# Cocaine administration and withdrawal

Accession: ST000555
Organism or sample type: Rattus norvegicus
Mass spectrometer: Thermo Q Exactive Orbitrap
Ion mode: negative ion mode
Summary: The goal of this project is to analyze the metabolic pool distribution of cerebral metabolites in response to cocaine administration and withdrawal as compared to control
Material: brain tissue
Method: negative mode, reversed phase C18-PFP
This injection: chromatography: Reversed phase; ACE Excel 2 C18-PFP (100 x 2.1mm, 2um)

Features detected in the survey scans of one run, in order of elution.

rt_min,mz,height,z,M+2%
0.67,796.8,1.4e4,-,-
0.67,744.3,1.3e4,-,-
0.67,693.8,1.3e4,-,-
0.67,533.3,1.1e4,-,-
0.68,411.1,3.3e4,-,-
0.68,278.3,3.2e4,-,-
0.68,369.1,2.5e4,-,-
0.68,175.1,2.4e4,-,-
0.68,758.9,2.3e4,-,-
0.68,926.1,2.2e4,-,-
0.68,550.7,2.2e4,-,-
0.68,228.2,1.9e4,-,-
0.68,537.0,1.9e4,-,-
0.68,276.9,1.9e4,-,-
0.68,434.8,1.7e4,-,-
0.68,870.6,1.7e4,-,-
0.68,569.9,1.6e4,-,-
0.68,303.2,1.5e4,-,-
0.68,290.0,1.4e4,-,-
0.68,886.9,1.4e4,-,-
0.68,561.9,1.4e4,-,-
0.68,430.2,1.3e4,-,-
0.69,392.0,3.0e4,1,-
0.69,578.8,2.6e4,-,-
0.69,407.0,2.6e4,-,-
0.69,355.1,2.3e4,-,-
0.69,432.9,2.3e4,-,-
0.69,151.1,2.3e4,-,-
0.69,273.0,2.3e4,-,-
0.69,429.1,2.0e4,-,-
0.69,257.1,1.9e4,-,-
0.69,527.9,1.9e4,-,-
0.69,417.1,1.7e4,-,-
0.69,739.9,1.6e4,-,-
0.69,568.8,1.6e4,-,-
0.69,846.9,1.5e4,-,-
0.69,774.9,1.5e4,-,-
0.69,911.7,1.1e4,-,-
0.69,948.8,9.6e3,-,-
0.69,562.9,3.7e4,-,-
0.69,349.0,3.5e4,-,-
0.69,752.7,3.5e4,-,-
0.69,920.7,3.4e4,-,-
0.69,189.1,3.0e4,-,-
0.69,205.0,2.7e4,-,-
0.69,736.8,2.6e4,-,-
0.69,730.8,2.5e4,-,-
0.69,543.9,2.4e4,-,-
0.69,552.9,2.4e4,-,-
0.69,746.5,2.2e4,-,-
0.69,692.9,1.7e4,-,-
0.69,894.8,1.6e4,-,-
0.70,676.5,3.8e4,-,-
0.70,707.7,2.1e4,-,-
0.70,669.5,2.1e4,-,-
0.70,520.8,2.0e4,-,-
0.70,470.2,1.9e4,-,-
0.70,933.9,1.7e4,-,-
0.70,525.7,1.5e4,-,-
0.70,876.7,1.1e4,-,-
0.70,856.6,7.7e3,-,-
0.70,915.0,7.1e3,-,-
0.70,321.9,4.4e4,-,-
0.70,721.0,4.0e4,-,-
0.70,530.9,3.2e4,-,-
0.70,323.0,2.7e4,1,-
0.70,872.9,2.1e4,1,-
0.70,347.1,1.6e4,-,-
0.70,723.9,1.1e4,-,-
0.70,142.1,6.6e3,-,-
0.71,281.0,4.1e4,-,-
0.71,670.0,3.9e4,-,-
0.71,698.7,3.5e4,1,-
0.71,705.1,2.4e4,-,-
0.71,867.8,5.6e3,-,-
0.72,423.2,1.5e4,-,-
0.72,859.8,1.3e4,-,-
0.72,97.0,1.1e4,-,-
0.73,439.2,1.5e4,1,-
0.73,707.0,1.4e4,-,-
0.73,780.0,1.1e4,1,-
0.73,613.0,9.3e3,-,-
0.73,523.2,9.2e3,-,-
0.73,954.1,8.3e3,-,-
0.73,206.2,7.6e3,-,-
0.73,99.1,7.5e3,-,-
0.73,606.2,7.3e3,-,-
0.73,671.0,3.9e4,1,13
0.73,561.9,1.3e4,-,-
0.73,697.2,1.1e4,-,-
0.74,844.4,2.1e4,-,-
0.74,538.2,7.4e3,1,-
0.74,868.3,6.6e3,-,-
0.75,567.0,7.5e3,-,-
0.76,158.1,3.8e4,-,-
0.76,225.1,3.1e4,1,-
0.76,159.1,1.1e4,-,-
0.76,486.1,6.0e3,-,-
0.76,365.2,2.4e4,-,-
0.76,233.2,1.5e4,-,-
0.76,242.2,7.1e3,-,-
0.76,527.0,6.8e3,-,-
0.76,228.1,5.9e3,-,-
0.77,756.9,2.0e4,-,-
0.77,144.1,1.9e4,-,-
0.77,443.1,1.4e4,-,-
0.77,479.0,1.1e4,-,-
0.77,195.1,1.0e4,-,-
0.77,421.1,9.2e3,-,-
0.77,372.1,9.2e3,-,-
0.77,767.1,5.6e3,1,-
0.78,648.0,1.9e4,1,17
0.78,251.1,1.8e4,-,-
0.78,278.2,1.6e4,1,-
0.78,531.8,1.0e4,-,-
0.78,409.1,9.8e3,1,-
0.78,351.1,9.2e3,-,-
0.78,779.0,6.6e3,-,-
0.78,274.2,6.5e3,-,-
0.78,407.4,6.2e3,-,-
0.78,470.2,6.1e3,-,-
0.79,196.1,8.2e3,-,-
0.79,259.2,7.1e3,-,-
0.79,239.2,9.2e3,-,-
0.79,216.2,8.7e3,-,-
0.79,518.0,6.6e3,-,-
0.79,230.1,6.0e3,-,-
0.79,296.3,5.8e3,-,-
0.80,485.0,2.4e4,-,-
0.80,601.2,2.4e4,-,-
0.80,174.1,1.4e4,-,-
0.80,839.3,1.3e4,-,-
0.80,113.0,1.0e4,-,-
0.80,424.5,9.7e3,-,-
0.80,525.1,6.0e3,1,-
0.80,262.1,5.9e3,-,-
0.81,383.2,3.6e4,1,-
0.81,425.1,2.9e4,-,-
0.81,335.2,2.3e4,-,-
0.81,256.2,2.3e4,-,-
0.81,845.0,1.2e4,1,-
0.81,760.0,7.5e3,-,-
0.81,705.1,7.1e3,-,-
0.81,893.0,2.2e4,1,16
0.81,181.0,9.3e3,-,-
0.81,201.1,8.5e3,-,-
0.81,950.2,7.0e3,-,-
0.81,194.1,5.9e3,-,-
0.82,321.1,8.4e3,1,-
0.82,700.3,5.7e3,-,-
0.83,196.1,1.8e4,-,-
0.83,770.2,1.2e4,1,19
0.83,292.1,9.5e3,1,-
0.84,197.1,2.2e4,1,-
0.84,236.1,1.6e4,-,-
0.84,325.2,1.0e4,-,-
0.84,647.0,9.8e3,-,-
0.84,288.2,7.3e3,-,-
0.84,215.1,1.1e4,-,-
0.84,932.2,1.0e4,1,10
0.84,206.1,8.8e3,-,-
0.84,354.1,8.8e3,-,-
0.84,125.0,6.9e3,-,-
0.84,422.3,6.0e3,1,-
0.85,359.1,2.2e4,-,-
0.85,781.8,9.0e3,1,-
0.85,840.1,5.7e3,1,-
0.86,763.2,1.9e4,1,-
0.86,710.9,1.5e4,1,-
0.86,874.0,1.4e4,1,23
0.86,605.0,1.1e4,-,-
0.86,276.1,9.4e3,-,-
0.86,820.1,8.8e3,1,-
0.86,587.1,8.8e3,-,-
0.86,545.3,7.1e3,-,-
0.86,845.2,7.0e3,-,-
0.87,208.1,1.9e4,1,-
0.88,382.2,4.3e4,1,5
0.88,817.0,4.2e4,1,11
0.88,387.0,2.4e4,1,-
0.88,533.8,1.3e4,-,-
0.88,262.0,1.1e4,-,-
0.88,455.9,6.0e3,1,24
0.90,831.1,1.8e4,1,13
0.90,318.1,1.1e4,1,25
0.91,461.1,1.2e4,-,-
0.92,540.1,1.4e4,1,-
0.92,710.9,1.3e4,-,-
0.92,668.1,1.1e4,-,-
0.92,587.1,6.7e3,1,-
0.92,612.2,3.7e4,1,11
0.92,333.2,9.4e3,-,-
0.92,199.2,9.0e3,-,-
0.92,346.2,8.6e3,1,14
0.92,222.0,8.1e3,-,-
0.92,647.0,7.1e3,-,-
0.92,419.1,5.5e3,1,-
0.93,265.2,2.3e4,-,-
0.93,309.2,1.3e4,-,-
0.93,294.1,1.0e4,-,-
0.93,462.0,8.9e3,1,-
0.93,228.1,8.8e3,-,-
0.93,229.1,5.6e3,-,-
0.94,352.1,8.7e3,-,-
0.95,201.1,4.2e4,1,-
0.95,263.1,1.2e4,-,-
0.95,867.2,1.0e4,1,-
0.95,949.1,8.5e3,1,-
0.95,200.2,6.5e3,-,-
0.95,357.2,1.5e4,-,-
0.95,167.0,1.5e4,-,-
0.95,205.1,8.9e3,-,-
0.96,305.1,3.0e4,1,5
0.96,123.1,1.8e4,-,-
0.96,187.1,9.4e3,-,-
0.96,542.3,8.7e3,1,28
0.96,589.1,8.6e3,1,-
0.97,372.2,2.2e4,1,-
0.97,245.2,2.1e4,1,-
0.99,243.0,1.8e4,-,-
0.99,767.0,9.6e3,1,-
0.99,413.8,8.4e3,-,-
0.99,363.0,3.0e4,1,-
0.99,342.2,1.7e4,1,-
0.99,413.1,1.4e4,-,-
0.99,872.8,1.1e4,1,19
0.99,111.0,1.0e4,-,-
1.00,147.0,3.9e4,-,-
1.00,163.0,8.1e3,-,-
1.00,146.2,5.7e3,-,-
1.01,249.1,7.3e3,-,-
1.02,925.2,1.8e4,-,-
1.02,501.2,1.4e4,1,27
1.02,230.1,7.3e3,-,-
1.02,299.2,7.1e3,-,-
1.02,262.1,6.1e3,1,-
1.03,349.2,3.3e4,1,12
1.03,978.0,1.4e4,-,-
1.03,300.1,9.0e3,1,-
1.04,978.4,4.0e4,-,-
1.04,631.1,2.4e4,1,27
1.04,303.0,1.8e4,1,-
1.04,447.1,1.4e4,1,-
1.04,397.2,1.1e4,1,21
1.04,154.1,1.0e4,-,-
1.04,628.1,1.0e4,1,-
1.04,976.1,1.0e4,1,-
1.05,253.1,2.5e4,-,-
1.05,121.0,2.1e4,-,-
1.05,271.1,9.9e3,-,-
1.05,337.1,6.2e3,-,-
1.05,729.1,6.2e3,1,28
1.06,975.8,1.5e4,1,-
1.06,145.1,1.1e4,-,-
1.06,533.1,6.7e3,1,28
1.06,402.1,6.4e3,1,-
1.06,242.0,2.5e4,-,-
1.06,217.0,1.0e4,-,-
1.08,165.0,2.4e4,1,-
1.08,254.1,1.8e4,-,-
1.09,183.0,4.0e4,-,-
1.09,926.2,7.3e3,-,-
1.09,281.3,7.2e3,-,-
1.10,848.9,5.8e3,1,-
1.11,299.1,3.6e4,1,-
1.12,309.2,8.0e3,1,17
1.13,632.1,1.6e4,1,16
1.13,168.1,9.3e3,-,-
1.13,286.1,8.8e3,-,-
1.13,190.0,6.4e3,-,-
1.13,577.3,2.6e4,1,9
1.13,355.1,2.2e4,1,-
1.13,346.2,1.0e4,-,-
1.13,553.0,8.4e3,1,18
1.14,276.1,2.5e4,-,-
1.15,233.0,1.3e4,1,-
1.15,542.2,6.6e3,1,-
1.17,495.5,7.7e3,-,-
1.18,494.1,3.6e4,1,-
1.18,929.1,1.0e4,1,-
1.18,464.2,6.3e3,-,-
1.18,434.3,6.1e3,-,-
1.19,216.1,1.1e4,1,-
1.19,248.1,6.1e3,-,-
1.19,244.1,5.8e3,-,-
1.19,287.1,5.6e3,-,-
1.19,256.3,5.5e3,1,23
1.20,135.0,4.3e4,1,-
1.20,358.1,4.1e4,1,16
1.20,361.0,1.9e4,1,-
1.20,413.2,1.6e4,1,-
1.20,315.9,1.1e4,1,-
1.20,167.2,9.0e3,-,-
1.20,675.3,8.7e3,-,-
1.20,219.2,5.5e3,-,-
1.21,196.1,8.9e3,-,-
1.21,235.0,8.5e3,-,-
1.21,192.1,7.9e3,1,-
1.22,191.1,1.2e4,-,-
1.22,404.0,7.0e3,-,-
1.24,236.1,1.6e4,-,-
1.24,469.2,6.4e3,1,18
1.25,162.1,1.2e4,-,-
1.25,277.1,1.1e4,-,-
1.25,329.1,9.2e3,-,-
1.25,205.2,8.4e3,-,-
1.25,299.1,6.7e3,-,-
1.25,465.9,2.3e4,1,-
1.28,461.2,1.0e4,1,-
1.28,993.2,6.7e3,-,-
1.29,243.1,2.3e4,-,-
1.29,575.9,1.8e4,1,-
1.30,215.1,8.2e3,-,-
1.31,398.2,3.0e4,1,-
1.31,504.3,7.6e3,-,-
1.31,499.3,7.5e3,1,-
1.31,137.0,6.4e3,-,-
1.31,275.2,5.6e3,-,-
1.32,273.1,1.8e4,-,-
1.32,582.3,9.2e3,1,-
1.33,656.2,2.2e4,-,-
1.33,656.9,1.7e4,1,-
1.33,370.2,1.5e4,1,13
1.34,560.3,5.7e3,1,-
1.34,344.1,3.1e4,1,-
1.34,760.2,1.1e4,-,-
1.34,883.8,7.3e3,1,-
1.35,224.1,2.0e4,1,-
1.35,503.1,1.7e4,-,-
1.35,841.2,1.3e4,1,-
1.35,858.0,9.8e3,1,-
1.35,379.1,8.1e3,1,-
1.35,148.1,7.1e3,-,-
1.35,930.0,6.4e3,1,12
1.36,266.1,3.7e4,1,-
1.36,401.3,3.3e4,1,7
1.36,188.1,2.1e4,1,-
1.36,399.2,1.4e4,1,-
1.36,116.0,1.0e4,-,-
1.36,581.3,9.0e3,-,-
1.36,662.0,8.9e3,1,-
1.37,274.1,2.3e4,1,14
1.37,661.8,1.3e4,1,-
1.37,922.0,1.3e4,1,-
1.37,358.2,1.2e4,1,19
1.37,869.4,7.5e3,1,-
1.38,352.2,1.2e4,1,-
1.38,433.3,6.6e3,-,-
1.38,629.2,5.8e3,1,-
1.38,194.1,3.8e4,1,-
1.38,481.1,1.7e4,1,-
1.38,237.1,9.0e3,-,-
1.39,288.9,4.4e4,1,5
1.39,155.0,1.3e4,1,-
1.39,149.0,1.0e4,1,-
1.39,341.1,6.7e3,-,-
1.39,197.1,5.9e3,-,-
1.39,463.7,3.0e4,1,-
1.39,374.0,2.8e4,1,-
1.39,386.2,2.5e4,1,-
1.39,344.1,1.1e4,-,-
1.39,376.3,8.9e3,-,-
1.39,281.2,8.7e3,-,-
1.39,370.2,8.4e3,-,-
1.39,306.1,8.1e3,1,-
1.39,200.2,5.9e3,-,-
1.40,179.1,2.9e4,1,-
1.40,423.0,2.4e4,-,-
1.40,329.1,2.1e4,1,-
1.40,424.1,1.2e4,-,-
1.41,553.9,1.5e4,1,-
1.41,463.0,1.4e4,-,-
1.41,404.2,1.0e4,-,-
1.42,381.2,2.9e4,1,-
1.42,342.1,2.9e4,1,-
1.42,462.1,2.5e4,-,-
1.42,310.0,2.1e4,1,14
1.42,461.3,8.6e3,-,-
1.42,561.1,6.4e3,1,-
1.42,116.1,1.1e4,-,-
1.42,146.1,7.6e3,-,-
1.42,88.0,5.7e3,-,-
1.43,380.2,3.7e4,-,-
1.43,374.1,2.3e4,-,-
1.43,547.2,6.3e3,-,-
1.44,476.0,3.8e4,1,7
1.44,302.1,6.1e3,-,-
1.45,501.2,3.3e4,1,-
1.45,290.0,1.4e4,1,15
1.45,160.0,1.2e4,-,-
1.45,422.2,1.1e4,1,-
1.45,351.1,6.7e3,-,-
1.45,454.2,9.3e3,1,-
1.45,769.0,8.2e3,1,24
1.45,400.2,6.6e3,-,-
1.46,236.1,2.9e4,1,15
1.46,494.8,1.8e4,1,-
1.46,224.1,1.3e4,-,-
1.46,484.0,1.2e4,-,-
1.46,272.1,1.2e4,-,-
